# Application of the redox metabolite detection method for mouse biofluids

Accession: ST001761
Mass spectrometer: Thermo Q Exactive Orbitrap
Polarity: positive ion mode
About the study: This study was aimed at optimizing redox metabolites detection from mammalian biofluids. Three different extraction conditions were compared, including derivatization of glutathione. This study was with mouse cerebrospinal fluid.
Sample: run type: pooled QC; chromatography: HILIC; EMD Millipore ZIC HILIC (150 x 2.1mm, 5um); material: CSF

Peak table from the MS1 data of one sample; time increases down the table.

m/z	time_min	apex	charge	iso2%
155.154	16.75	1.6e4	-	-
440.943	16.77	5.9e4	-	-
462.925	16.77	3.0e4	-	-
314.146	16.77	2.5e4	-	-
151.075	16.77	2.1e4	-	-
244.932	16.77	2.0e4	-	-
200.128	16.77	1.8e4	-	-
210.112	16.80	1.9e4	-	-
247.226	16.80	1.8e4	-	-
125.038	16.82	3.0e4	-	-
98.096	16.82	2.7e4	-	-
131.118	16.82	1.8e4	-	-
112.039	16.82	1.7e4	-	-
159.100	16.85	2.0e4	-	-
235.154	16.85	1.7e4	-	-
181.122	16.87	2.6e4	-	-
273.253	16.90	1.7e4	-	-
261.946	16.90	1.6e4	-	-
136.112	16.92	1.9e4	-	-
277.179	16.92	1.8e4	-	-
182.024	16.92	1.8e4	-	-
101.071	16.92	1.8e4	-	-
113.071	16.92	1.6e4	-	-
305.268	16.95	2.1e4	-	-
166.086	16.95	2.0e4	-	-
465.376	16.95	1.9e4	-	-
165.091	16.95	1.8e4	-	-
187.097	16.95	1.6e4	-	-
139.018	16.97	9.7e4	-	-
438.840	16.97	3.0e4	-	-
308.885	16.97	2.3e4	-	-
394.352	16.97	2.0e4	-	-
114.066	16.97	1.9e4	-	-
88.112	16.97	1.9e4	-	-
312.227	16.97	1.6e4	-	-
311.944	17.00	4.6e4	-	-
203.143	17.00	2.0e4	-	-
195.983	17.00	1.7e4	-	-
98.984	17.02	4.2e4	-	-
254.175	17.02	2.0e4	-	-
